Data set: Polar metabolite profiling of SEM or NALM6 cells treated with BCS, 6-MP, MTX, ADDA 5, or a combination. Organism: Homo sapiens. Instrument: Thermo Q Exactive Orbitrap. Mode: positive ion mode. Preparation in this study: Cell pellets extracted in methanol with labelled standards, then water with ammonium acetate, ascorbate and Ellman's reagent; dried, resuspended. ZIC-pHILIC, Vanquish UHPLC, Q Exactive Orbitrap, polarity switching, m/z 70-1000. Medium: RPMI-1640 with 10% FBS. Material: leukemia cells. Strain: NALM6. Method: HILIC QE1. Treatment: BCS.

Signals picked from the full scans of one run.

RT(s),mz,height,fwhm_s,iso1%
566,277.139,8.9e5,13,-
566,390.064,7.4e5,34,-
566,354.102,4.2e5,35,-
566,224.076,2.7e5,22,-
566,273.071,2.5e5,26,-
566,200.055,2.1e5,29,-
566,356.129,2.1e5,11,-
566,152.070,1.5e5,51,-
566,386.119,1.5e5,19,-
566,169.060,1.2e5,53,-
566,415.119,1.2e5,10,-
566,141.018,1.1e5,34,-
566,366.102,1.0e5,24,-
568,332.061,9.0e5,31,-
568,141.040,5.9e5,16,-
568,111.091,5.4e5,228,-
568,329.061,3.8e5,14,-
568,155.045,3.0e5,77,-
568,254.087,2.9e5,18,-
568,197.092,2.6e5,61,-
568,238.092,2.5e5,53,-
568,365.119,1.9e5,29,-
568,289.102,1.9e5,38,-
568,289.055,1.9e5,34,-
568,142.026,1.8e5,24,-
568,451.049,1.7e5,24,-
568,290.086,1.7e5,52,-
568,113.034,1.6e5,24,-
568,277.066,1.4e5,16,-
568,335.108,1.4e5,27,-
568,249.119,1.4e5,11,-
568,351.043,1.4e5,11,-
568,378.102,1.2e5,45,-
568,190.107,9.6e4,8,-
568,115.123,8.6e4,16,-
569,371.036,6.9e5,13,-
569,158.044,5.4e5,24,-
569,213.048,5.1e5,14,-
569,168.029,4.4e5,16,-
569,208.045,3.6e5,26,-
569,206.066,3.3e5,32,-
569,285.071,2.4e5,21,-
569,757.088,2.3e5,14,-
569,186.039,2.2e5,18,-
569,236.124,2.1e5,19,-
569,363.054,1.8e5,24,-
569,182.044,1.3e5,45,-
569,262.103,1.3e5,31,-
569,300.070,1.1e5,27,-
569,124.072,9.2e4,15,-
569,210.039,8.7e4,14,-
569,178.159,8.2e4,133,-
571,186.062,7.1e5,14,-
571,164.055,2.6e5,51,-
571,140.034,2.3e5,113,-
571,179.081,1.3e5,57,-
571,353.107,1.2e5,34,-
571,350.119,9.9e4,14,-
571,143.081,8.3e4,63,-
573,231.011,4.6e5,11,-
573,364.087,8.7e4,16,-
574,444.078,2.1e5,13,-
574,139.074,9.7e4,31,-
576,337.087,6.8e5,45,-
576,123.079,4.5e5,10,-
576,448.119,1.7e5,52,-
576,359.069,1.7e5,16,-
576,355.097,1.6e5,19,-
576,400.145,1.6e5,10,-
576,314.050,1.4e5,27,-
576,391.067,1.1e5,34,-
576,548.227,1.1e5,57,-
576,237.163,9.3e4,11,-
576,282.132,7.7e4,21,-
578,314.074,7.3e5,16,-
578,288.071,3.9e5,18,-
578,124.050,2.9e5,16,-
578,209.003,2.6e5,23,-
578,442.085,1.9e5,15,-
578,135.055,8.9e4,19,-
578,226.070,8.4e4,48,-
578,420.318,7.9e4,10,-
578,284.097,7.8e4,26,-
579,244.045,3.1e5,19,-
579,335.097,1.1e5,19,-
579,333.093,1.1e5,6,-
579,97.028,1.0e5,15,-
579,246.060,9.9e4,44,-
579,607.100,9.7e4,13,-
579,521.196,6.2e4,10,-
581,492.007,9.6e4,16,-
582,339.103,4.4e5,48,-
582,324.058,1.5e5,24,-
582,253.008,1.2e5,10,-
582,124.100,1.1e5,23,-
582,115.086,8.0e4,36,-
584,484.096,7.6e5,16,17
584,371.129,1.8e5,31,-
584,428.384,1.0e5,26,-
584,248.087,9.4e4,13,-
584,208.060,7.3e4,21,-
586,243.026,2.4e5,15,-
586,357.055,2.1e5,15,-
586,142.948,1.1e5,21,-
586,183.040,6.9e4,21,-
587,124.124,3.2e5,44,-
587,283.018,2.2e5,15,-
587,386.095,2.1e5,16,-
587,133.079,7.2e4,8,-
587,123.100,6.8e4,16,-
587,227.066,5.9e4,11,-
587,158.081,5.4e4,16,-
589,332.108,1.1e5,24,-
589,337.030,7.9e4,16,-
589,172.071,7.3e4,50,-
589,124.102,7.1e4,11,-
590,295.077,2.1e5,15,-
590,338.071,2.1e5,68,-
590,306.081,1.8e5,61,-
590,454.118,8.1e4,13,-
590,279.082,7.9e4,29,-
590,145.060,7.3e4,36,-
592,364.098,1.9e5,23,-
592,280.066,1.4e5,19,-
592,599.002,1.2e5,23,-
592,146.980,1.1e5,53,-
592,270.148,9.4e4,24,-
592,229.199,7.9e4,100,-
592,234.076,7.8e4,16,-
592,330.336,7.0e4,29,-
592,431.079,5.5e4,11,-
594,360.054,1.3e5,21,-
594,394.097,1.0e5,24,-
594,250.055,9.0e4,10,-
594,222.097,8.6e4,19,-
594,326.107,8.0e4,24,-
594,276.082,8.0e4,16,-
595,329.061,2.5e5,19,-
595,531.156,1.9e5,47,-
595,73.076,1.4e5,45,-
595,595.201,1.2e5,11,-
595,150.997,1.0e5,16,-
595,112.087,9.3e4,31,-
595,449.091,9.2e4,24,-
595,170.092,8.4e4,29,-
595,342.043,8.0e4,23,-
595,187.071,6.6e4,16,-
595,100.076,6.3e4,19,-
597,489.084,6.4e5,16,20
597,307.077,9.1e4,40,-
597,116.107,7.3e4,37,-
597,170.081,6.9e4,45,-
599,597.999,4.8e5,24,-
599,484.129,3.9e5,19,-
599,467.101,1.4e5,15,-
599,385.027,1.2e5,11,-
599,142.061,1.2e5,79,-
599,447.066,1.1e5,11,-
599,228.050,1.0e5,34,-
599,459.073,9.8e4,37,-
599,289.066,9.4e4,47,-
599,391.036,8.0e4,8,-
599,205.060,7.7e4,42,-
599,161.082,7.6e4,47,-
599,393.102,7.5e4,19,-
599,525.279,7.4e4,15,-
599,152.047,6.6e4,13,-
599,168.069,5.9e4,28,-
600,273.036,3.5e5,19,-
600,435.219,3.1e5,32,29
600,313.029,1.5e5,16,-
600,430.108,1.2e5,31,-
600,478.061,1.1e5,8,-
600,169.097,1.0e5,95,-
600,307.114,8.7e4,11,-
600,221.055,7.8e4,23,-
600,141.029,7.7e4,18,-
600,84.055,7.7e4,36,-
600,152.082,7.3e4,86,-
600,159.149,6.5e4,21,-
600,433.330,6.1e4,39,-
600,217.081,5.9e4,16,-
602,346.087,1.6e5,27,-
602,97.039,6.3e4,57,-
602,462.361,6.3e4,6,-
602,170.117,5.9e4,34,-
603,362.069,2.5e5,16,-
603,377.082,1.7e5,40,-
603,389.130,9.7e4,11,-
603,115.123,8.4e4,24,-
603,212.212,7.5e4,15,-
603,521.195,5.7e4,18,-
605,103.086,1.1e5,66,-
605,91.050,9.3e4,91,-
605,147.091,9.3e4,154,-
605,161.055,8.8e4,23,-
605,363.103,8.5e4,19,-
605,204.086,7.9e4,55,-
605,529.140,7.2e4,13,-
607,403.097,5.6e4,18,-
